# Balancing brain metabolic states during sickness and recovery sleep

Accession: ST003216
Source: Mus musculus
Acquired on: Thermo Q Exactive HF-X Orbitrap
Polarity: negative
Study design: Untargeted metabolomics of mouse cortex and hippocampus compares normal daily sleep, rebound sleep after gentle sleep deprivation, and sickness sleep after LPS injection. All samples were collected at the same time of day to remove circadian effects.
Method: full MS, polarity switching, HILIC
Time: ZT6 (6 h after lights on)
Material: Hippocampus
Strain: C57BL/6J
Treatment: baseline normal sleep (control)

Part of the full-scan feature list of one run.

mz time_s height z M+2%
76.7715 537 2.9e5 - -
93.0344 538 3.5e6 - -
307.0743 538 3.2e6 - -
76.5200 538 3.0e6 - -
288.0658 538 2.0e6 1 -
254.0782 538 1.7e6 1 -
210.0883 538 9.6e5 - -
160.0072 538 8.1e5 - -
121.0406 538 5.4e5 - -
969.1868 538 5.3e5 1 -
260.0886 538 4.5e5 - -
262.0865 538 3.3e5 - -
86.0246 538 3.3e5 - -
257.0544 538 3.1e5 - -
130.0953 538 3.0e5 - -
101.0719 540 1.0e6 - -
291.1310 540 8.8e5 - -
227.0437 540 7.0e5 - -
635.1424 540 6.2e5 - -
107.0249 540 5.2e5 - -
126.0307 540 3.7e5 - -
109.0405 540 3.4e5 - -
145.0654 541 2.6e6 1 75
145.0481 541 2.5e6 - -
145.0756 541 2.5e6 - -
328.0583 541 1.6e6 - -
145.0667 541 9.5e5 - -
125.0355 541 7.3e5 - -
145.0520 541 5.5e5 - -
145.0304 541 4.0e5 - -
324.0932 541 3.6e5 - -
116.9284 541 3.5e5 - -
286.0599 541 3.2e5 - -
344.0321 541 3.0e5 - -
174.8986 542 4.6e5 - -
482.0402 542 4.4e5 - -
314.0965 542 4.2e5 - -
410.0497 542 3.4e5 - -
93.0344 543 3.6e6 - -
131.0460 543 2.4e6 - -
648.1928 543 4.1e5 - -
337.0775 543 3.8e5 - -
131.0008 543 3.4e5 - -
134.0489 543 3.0e5 - -
170.0457 543 3.0e5 - -
348.0343 543 2.9e5 - -
487.1778 544 2.4e6 1 -
144.0666 544 8.0e5 - -
250.0194 544 3.7e5 - -
231.0620 545 1.3e6 1 -
145.5329 545 8.6e5 - -
146.5611 545 8.2e5 - -
263.0088 545 7.2e5 - -
357.1334 545 6.5e5 - -
157.1232 546 4.2e6 - -
219.1752 546 3.2e6 - -
100.0403 546 5.5e5 - -
466.1232 546 2.9e5 - -
82.0297 546 2.9e5 - -
91.0219 547 4.5e6 - -
93.0344 547 3.4e6 - -
315.0808 547 2.2e6 1 -
293.0988 547 1.6e6 - -
168.0276 547 7.5e5 - -
365.1349 547 7.3e5 - -
245.9710 547 4.5e5 - -
85.2782 547 3.0e5 - -
331.0546 547 2.9e5 - -
174.9564 548 4.0e6 - -
121.0293 548 4.0e6 - -
78.9589 548 3.9e6 - -
96.9695 548 2.5e6 - -
146.0302 548 1.6e6 - -
146.0512 548 9.0e5 - -
98.0246 548 6.3e5 - -
349.0184 548 5.2e5 - -
107.0663 548 4.2e5 - -
234.9232 548 3.3e5 - -
138.0195 550 3.6e6 - -
130.0506 550 1.1e6 - -
261.0726 550 9.6e5 - -
250.0096 550 7.0e5 - -
501.0679 550 5.8e5 - -
204.0512 550 5.4e5 - -
606.1576 550 4.2e5 - -
251.9733 550 3.9e5 - -
87.0450 551 3.2e6 - -
134.0471 551 1.4e6 - -
106.0409 551 8.5e5 - -
329.1117 551 8.0e5 - -
236.9291 551 7.2e5 - -
388.0583 551 6.1e5 - -
172.9007 551 4.8e5 - -
159.9514 551 3.0e5 - -
184.9383 552 8.7e5 - -
254.6976 552 6.2e5 - -
411.0937 552 4.6e5 - -
505.0725 552 2.9e5 - -
138.0195 553 3.4e6 - -
264.0405 553 3.2e6 1 -
